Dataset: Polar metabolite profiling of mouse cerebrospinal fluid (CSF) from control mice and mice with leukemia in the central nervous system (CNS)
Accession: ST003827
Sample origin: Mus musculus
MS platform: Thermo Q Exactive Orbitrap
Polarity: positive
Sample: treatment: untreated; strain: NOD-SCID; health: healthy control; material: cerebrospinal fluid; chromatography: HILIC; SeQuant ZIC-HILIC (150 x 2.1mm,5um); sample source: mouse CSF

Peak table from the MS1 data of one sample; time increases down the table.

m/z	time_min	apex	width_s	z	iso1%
266.103	5.32	2.4e5	13	-	-
122.081	5.35	2.5e6	184	-	-
112.039	5.35	1.3e6	33	1	9
195.112	5.35	1.2e6	16	-	-
140.070	5.35	7.1e5	22	-	-
127.086	5.35	6.9e5	6	-	-
240.078	5.35	6.5e5	6	-	-
216.134	5.35	6.2e5	14	-	-
185.164	5.35	2.8e5	19	-	-
125.015	5.35	2.6e5	11	-	-
242.075	5.35	2.3e5	27	-	-
144.065	5.37	2.9e6	29	-	-
212.139	5.37	2.3e6	17	1	11
812.976	5.37	1.5e6	75	-	-
86.060	5.37	1.2e6	22	-	-
174.089	5.37	5.9e5	17	-	-
173.098	5.37	3.6e5	17	-	-
417.003	5.40	1.3e6	76	1	14
413.976	5.40	8.5e5	76	-	-
175.071	5.40	5.8e5	21	-	-
192.077	5.43	2.7e5	8	-	-
102.066	5.48	3.0e6	16	1	3
121.072	5.48	2.3e5	11	-	-
265.175	5.51	1.1e6	24	1	14
142.159	5.51	3.4e5	30	-	-
145.069	5.51	2.2e5	60	-	-
413.982	5.53	6.2e5	57	-	-
442.036	5.53	5.6e5	87	-	-
168.011	5.53	3.6e5	63	-	-
89.997	5.59	6.1e5	76	-	-
414.028	5.59	5.3e5	62	-	-
413.968	5.59	2.8e5	57	-	-
813.973	5.61	5.4e5	70	-	-
89.995	5.61	5.0e5	76	-	-
378.968	5.64	9.4e5	75	-	-
276.071	5.66	1.8e6	16	1	13
289.138	5.66	1.5e6	13	1	14
403.004	5.66	4.1e5	8	-	-
193.083	5.66	2.6e5	14	-	-
299.075	5.66	2.3e5	13	-	-
287.087	5.69	2.1e6	13	1	12
274.091	5.69	2.0e6	13	-	-
590.052	5.69	1.9e6	13	1	24
241.081	5.69	1.8e6	10	-	-
244.128	5.69	1.7e6	8	-	-
415.097	5.69	1.2e6	11	-	-
127.050	5.69	1.1e6	6	-	-
244.081	5.69	1.0e6	22	-	-
275.075	5.69	1.0e6	8	-	-
272.076	5.69	1.0e6	19	-	-
273.060	5.69	9.6e5	22	-	-
247.092	5.69	8.8e5	13	-	-
290.086	5.69	8.6e5	19	-	-
438.059	5.69	8.5e5	13	-	-
260.123	5.69	8.1e5	21	-	-
197.092	5.69	8.0e5	25	-	-
170.044	5.69	7.5e5	13	-	-
226.131	5.69	7.3e5	6	-	-
387.223	5.69	7.1e5	19	-	-
320.097	5.69	7.0e5	14	-	-
345.086	5.69	6.7e5	6	-	-
238.092	5.69	6.5e5	13	-	-
331.113	5.69	6.4e5	24	-	-
218.102	5.69	6.3e5	22	-	-
185.055	5.69	6.2e5	16	-	-
316.186	5.69	5.6e5	11	-	-
309.126	5.69	5.6e5	10	-	-
398.976	5.69	5.6e5	10	-	-
199.071	5.69	5.2e5	29	-	-
312.070	5.69	4.6e5	35	-	-
227.066	5.69	4.4e5	14	-	-
714.991	5.69	4.3e5	13	-	-
301.171	5.69	4.1e5	8	-	-
226.118	5.69	3.8e5	16	-	-
334.196	5.69	3.8e5	14	-	-
491.983	5.69	3.7e5	16	-	-
248.149	5.69	3.7e5	43	-	-
256.092	5.69	3.7e5	8	-	-
303.070	5.69	3.5e5	17	-	-
416.212	5.69	3.5e5	10	-	-
230.138	5.69	3.4e5	8	-	-
288.071	5.69	3.4e5	22	-	-
212.055	5.69	3.3e5	32	-	-
620.062	5.69	3.3e5	13	-	-
258.133	5.69	3.0e5	11	-	-
182.081	5.69	3.0e5	38	-	-
243.133	5.69	3.0e5	8	-	-
258.079	5.69	2.9e5	11	-	-
346.160	5.69	2.9e5	6	-	-
180.065	5.69	2.7e5	25	-	-
359.108	5.69	2.7e5	32	-	-
304.066	5.69	2.6e5	16	-	-
240.050	5.69	2.6e5	8	-	-
544.032	5.69	2.5e5	68	-	-
240.086	5.69	2.4e5	10	-	-
223.071	5.69	2.3e5	29	-	-
300.071	5.69	2.3e5	13	-	-
258.060	5.69	2.3e5	19	-	-
331.160	5.69	2.3e5	6	-	-
350.107	5.69	2.2e5	16	-	-
271.128	5.69	2.2e5	8	-	-
166.050	5.69	2.2e5	38	-	-
306.081	5.69	2.1e5	11	-	-
355.065	5.72	1.9e6	13	1	16
194.128	5.72	1.8e6	22	1	13
230.065	5.72	1.7e6	22	-	-
200.091	5.72	7.9e5	22	-	-
188.055	5.72	7.6e5	21	-	-
245.076	5.72	6.6e5	14	-	-
124.039	5.72	5.8e5	32	-	-
286.055	5.72	5.2e5	14	-	-
218.121	5.72	4.9e5	21	-	-
314.086	5.72	4.6e5	22	-	-
261.060	5.72	4.6e5	11	-	-
202.090	5.72	3.9e5	24	-	-
226.071	5.72	3.5e5	35	-	-
202.118	5.72	3.1e5	27	-	-
298.091	5.72	2.8e5	27	-	-
341.097	5.72	2.8e5	19	-	-
308.097	5.72	2.6e5	19	-	-
206.066	5.72	2.3e5	10	-	-
361.123	5.72	2.1e5	13	-	-
189.087	5.74	9.9e5	27	-	-
259.092	5.74	6.7e5	22	-	-
280.102	5.74	5.5e5	22	-	-
229.081	5.74	4.9e5	25	-	-
211.071	5.74	3.1e5	27	-	-
242.065	5.77	1.1e6	16	-	-
205.118	5.77	1.0e6	35	-	-
264.107	5.77	9.6e5	30	-	-
284.076	5.77	7.8e5	22	-	-
200.055	5.77	5.3e5	27	-	-
144.077	5.77	4.5e5	19	-	-
344.097	5.77	4.4e5	33	-	-
192.079	5.77	4.2e5	22	-	-
295.149	5.77	4.1e5	19	-	-
285.060	5.77	4.0e5	21	-	-
285.071	5.77	3.7e5	17	-	-
328.102	5.77	3.2e5	35	-	-
323.087	5.77	2.8e5	25	-	-
256.128	5.77	2.7e5	24	-	-
300.107	5.77	2.5e5	35	-	-
236.055	5.77	2.3e5	14	-	-
208.081	5.77	2.2e5	19	-	-
266.086	5.80	2.8e6	24	1	11
214.071	5.80	2.1e6	24	-	-
134.081	5.80	1.6e6	17	-	-
262.091	5.80	1.5e6	57	-	-
285.107	5.80	1.2e6	27	-	-
334.112	5.80	1.1e6	29	-	-
197.055	5.80	9.7e5	70	-	-
316.102	5.80	8.6e5	22	-	-
258.097	5.80	8.5e5	22	-	-
215.055	5.80	6.9e5	29	-	-
118.122	5.80	6.9e5	17	-	-
203.055	5.80	5.8e5	36	-	-
315.118	5.80	5.5e5	57	-	-
385.087	5.80	5.4e5	21	-	-
318.117	5.80	5.4e5	30	-	-
296.076	5.80	4.8e5	16	-	-
266.123	5.80	4.7e5	21	-	-
301.102	5.80	4.5e5	22	-	-
275.087	5.80	3.9e5	24	-	-
260.112	5.80	3.8e5	22	-	-
140.034	5.80	3.3e5	32	-	-
268.102	5.80	3.1e5	41	-	-
317.097	5.80	3.1e5	22	-	-
289.102	5.80	3.0e5	21	-	-
143.053	5.80	2.5e5	33	-	-
286.091	5.82	2.0e6	30	-	-
216.086	5.82	1.6e6	30	-	-
243.097	5.82	1.6e6	22	1	13
352.123	5.82	1.2e6	30	-	-
153.066	5.82	1.2e6	30	-	-
246.097	5.82	1.1e6	73	-	-
169.060	5.82	9.9e5	17	-	-
156.085	5.82	7.9e5	29	-	-
254.065	5.82	5.7e5	19	-	-
192.149	5.82	5.4e5	27	-	-
360.092	5.82	5.2e5	19	-	-
175.079	5.82	3.7e5	35	-	-
270.144	5.82	3.4e5	17	-	-
315.081	5.82	3.3e5	17	-	-
150.055	5.82	3.3e5	29	-	-
112.050	5.82	3.2e5	16	-	-
373.244	5.82	2.5e5	17	-	-
312.110	5.82	2.4e5	25	-	-
189.123	5.82	2.2e5	19	-	-
220.081	5.85	1.8e6	52	-	-
116.070	5.85	1.7e6	24	-	-
301.048	5.85	1.4e6	22	-	-
304.102	5.85	6.2e5	48	-	-
177.123	5.85	5.0e5	14	-	-
165.066	5.85	4.4e5	55	-	-
249.079	5.85	3.9e5	32	-	-
118.081	5.85	3.2e5	11	-	-
147.076	5.85	3.0e5	75	-	-
178.071	5.85	2.7e5	17	-	-
246.144	5.85	2.5e5	22	-	-
233.914	5.85	2.5e5	11	-	-
346.112	5.85	2.2e5	14	-	-
257.149	5.85	2.2e5	14	-	-
118.090	5.88	3.9e5	17	-	-
271.038	5.88	3.8e5	19	-	-
362.080	5.88	3.6e5	38	-	-
303.118	5.88	3.4e5	63	-	-
173.056	5.88	3.2e5	54	-	-
163.071	5.88	3.2e5	40	-	-
224.101	5.88	2.9e5	33	-	-
91.107	5.88	2.7e5	21	-	-
268.081	5.88	2.2e5	33	-	-
150.076	5.90	8.8e5	30	-	-
250.118	5.90	5.9e5	22	-	-
313.102	5.90	4.1e5	22	-	-
287.095	5.90	3.2e5	25	-	-
306.180	5.90	2.6e5	24	-	-
157.097	5.90	2.5e5	32	-	-
270.060	5.90	2.5e5	19	-	-
235.165	5.90	2.2e5	11	-	-
138.122	5.90	2.2e5	17	-	-
350.125	5.90	2.1e5	13	-	-
138.116	5.93	1.5e6	24	-	-
333.212	5.93	1.4e6	24	-	-
187.071	5.93	1.1e6	25	-	-
106.086	5.93	1.1e6	17	-	-
239.138	5.93	9.8e5	65	-	-
173.128	5.93	5.6e5	41	-	-
209.092	5.93	4.3e5	44	-	-
265.102	5.93	4.0e5	76	-	-
157.049	5.93	3.6e5	48	-	-
374.106	5.93	3.4e5	51	-	-
157.069	5.93	3.1e5	32	-	-
127.072	5.93	3.0e5	13	-	-
141.123	5.93	2.6e5	10	-	-
114.066	5.93	2.4e5	32	-	-
814.932	5.96	2.1e6	143	1	34
224.083	5.96	1.7e6	17	-	-
263.160	5.96	8.1e5	19	-	-
332.097	5.96	4.2e5	46	-	-
118.082	5.96	3.8e5	14	-	-
139.113	5.96	3.3e5	17	-	-
74.097	5.96	3.0e5	8	-	-
347.096	5.96	2.6e5	25	-	-
197.044	5.96	2.6e5	25	-	-
139.114	5.96	2.2e5	8	-	-
193.097	5.98	2.1e6	19	-	-
418.960	5.98	2.0e6	33	1	15
130.159	5.98	1.1e6	52	-	-
284.160	5.98	8.4e5	21	-	-
240.078	5.98	7.7e5	8	-	-
269.087	5.98	7.2e5	19	-	-
127.086	5.98	6.5e5	11	-	-
226.080	5.98	5.5e5	16	-	-
202.180	5.98	4.7e5	25	-	-
118.091	5.98	4.0e5	14	-	-
222.115	5.98	3.7e5	48	-	-
434.934	5.98	3.5e5	36	-	-
180.145	5.98	3.5e5	21	-	-
254.094	5.98	3.4e5	10	-	-
432.279	5.98	3.2e5	11	-	-
388.253	5.98	2.9e5	10	-	-
267.133	5.98	2.6e5	35	-	-
140.126	5.98	2.1e5	25	-	-
210.123	6.01	3.0e6	19	1	12
90.091	6.01	2.1e6	16	-	-
120.090	6.01	3.5e5	19	-	-
253.081	6.06	9.3e5	27	-	-
311.180	6.06	3.4e5	24	-	-
273.071	6.06	2.6e5	41	-	-
172.108	6.06	2.2e5	16	-	-
282.119	6.09	2.7e6	21	1	14
186.095	6.09	2.1e6	73	-	-
245.065	6.09	1.7e6	27	-	-
136.097	6.09	1.5e6	22	-	-
157.061	6.09	1.2e6	41	-	-
306.202	6.09	9.4e5	25	-	-
433.265	6.09	7.2e5	44	-	-
275.069	6.09	5.7e5	21	-	-
120.060	6.09	3.4e5	33	-	-
459.974	6.09	2.8e5	38	-	-
354.987	6.09	2.3e5	98	-	-
87.092	6.09	2.2e5	13	-	-
133.072	6.11	3.1e5	14	-	-
163.108	6.14	1.5e6	24	-	-
516.037	6.14	6.4e5	17	-	-
166.098	6.14	4.6e5	38	-	-
296.123	6.14	4.1e5	35	-	-
283.139	6.14	3.9e5	44	-	-
252.134	6.14	3.3e5	22	-	-
198.087	6.14	3.1e5	40	-	-
260.160	6.14	3.1e5	43	-	-
203.092	6.14	2.7e5	19	-	-
352.140	6.14	2.6e5	40	-	-
519.312	6.14	2.6e5	11	-	-
218.113	6.14	2.5e5	29	-	-
325.119	6.14	2.2e5	13	-	-
186.089	6.14	2.1e5	13	-	-
299.123	6.17	1.9e6	30	1	19
185.128	6.17	2.9e5	11	-	-
296.188	6.19	6.6e5	24	-	-
263.102	6.19	2.8e5	25	-	-
278.103	6.19	2.4e5	27	-	-
317.134	6.22	1.1e6	29	-	-
159.091	6.22	3.1e5	22	-	-
390.119	6.22	2.9e5	24	-	-
178.071	6.22	2.7e5	24	-	-
162.095	6.22	2.6e5	25	-	-
199.107	6.25	2.2e6	24	-	-
202.155	6.25	1.6e6	19	-	-
216.134	6.25	1.6e6	21	-	-
102.058	6.25	4.2e5	14	-	-
157.070	6.25	3.2e5	38	-	-
223.128	6.27	2.0e6	17	-	-
158.068	6.27	1.0e6	24	-	-
184.108	6.27	6.7e5	51	-	-
297.165	6.27	5.7e5	22	-	-
146.060	6.27	4.6e5	22	-	-
205.082	6.27	4.5e5	25	-	-
201.123	6.27	2.4e5	36	-	-
240.144	6.30	2.1e6	17	-	-
104.053	6.30	2.1e6	24	-	-
74.060	6.30	1.2e6	38	-	-
155.069	6.30	1.0e6	22	-	-
142.097	6.30	9.7e5	24	-	-
195.099	6.30	5.1e5	27	-	-
102.051	6.30	5.0e5	22	-	-
104.059	6.30	4.1e5	32	-	-
122.071	6.30	4.0e5	10	-	-
118.123	6.30	4.0e5	24	-	-
120.069	6.30	3.6e5	30	-	-
281.113	6.30	3.3e5	35	-	-
229.099	6.30	2.6e5	17	-	-
120.071	6.30	2.1e5	14	-	-
274.139	6.33	1.1e6	44	-	-
107.060	6.33	6.5e5	89	-	-
234.076	6.33	6.2e5	44	-	-
218.175	6.33	5.7e5	21	-	-
204.100	6.33	4.1e5	21	-	-
245.149	6.33	4.1e5	57	-	-
283.092	6.33	3.2e5	65	-	-
139.058	6.33	3.0e5	19	-	-
155.075	6.33	2.4e5	13	-	-
127.123	6.33	2.1e5	11	-	-
131.081	6.35	1.3e6	57	-	-
124.063	6.35	8.3e5	65	-	-
120.062	6.35	4.9e5	30	-	-
203.092	6.35	4.8e5	21	-	-
294.053	6.35	4.7e5	81	-	-
333.128	6.35	3.4e5	46	-	-
289.091	6.35	2.8e5	29	-	-
203.095	6.35	2.8e5	11	-	-
291.118	6.35	2.5e5	14	-	-
249.108	6.38	1.3e6	70	-	-
109.063	6.38	1.1e6	22	-	-
404.118	6.38	1.1e6	40	-	-
102.058	6.38	6.1e5	32	-	-
448.276	6.38	5.8e5	24	-	-
120.102	6.38	5.7e5	10	-	-
141.102	6.38	4.7e5	19	-	-
247.109	6.38	4.2e5	19	-	-
274.175	6.38	3.5e5	25	-	-
85.028	6.38	3.3e5	40	-	-
630.047	6.38	3.0e5	19	-	-
220.129	6.38	3.0e5	21	-	-
202.088	6.38	3.0e5	19	-	-
245.173	6.38	2.9e5	21	-	-
183.149	6.38	2.2e5	13	-	-
84.044	6.40	2.8e6	40	-	-
72.044	6.40	2.5e6	32	-	-
265.175	6.40	1.5e6	19	-	-
198.076	6.40	1.4e6	36	-	-
836.913	6.40	8.8e5	33	1	40
166.122	6.40	7.4e5	14	-	-
273.107	6.40	6.8e5	48	-	-
140.044	6.40	4.1e5	22	-	-
199.063	6.40	3.8e5	17	-	-
318.165	6.40	3.8e5	30	-	-
382.133	6.40	3.7e5	41	-	-
331.176	6.40	2.7e5	13	-	-
107.065	6.40	2.6e5	19	-	-
400.254	6.40	2.6e5	29	-	-
156.029	6.40	2.5e5	22	-	-
207.057	6.40	2.5e5	27	-	-
129.066	6.43	1.6e6	17	-	-
289.199	6.43	4.9e5	25	-	-
265.139	6.43	3.8e5	29	-	-
226.118	6.43	3.6e5	59	-	-
392.135	6.43	2.1e5	10	-	-
182.129	6.46	8.9e5	16	-	-
172.116	6.46	4.1e5	67	-	-
297.196	6.46	3.7e5	22	-	-
121.062	6.46	3.1e5	35	-	-
250.109	6.46	2.8e5	14	-	-
325.711	6.46	2.7e5	19	-	-
288.070	6.46	2.3e5	27	-	-
190.107	6.48	2.3e6	65	-	-
190.071	6.48	1.6e6	54	-	-
286.175	6.48	1.6e6	90	-	-
275.183	6.48	1.4e6	22	2	28
172.097	6.48	1.1e6	67	-	-
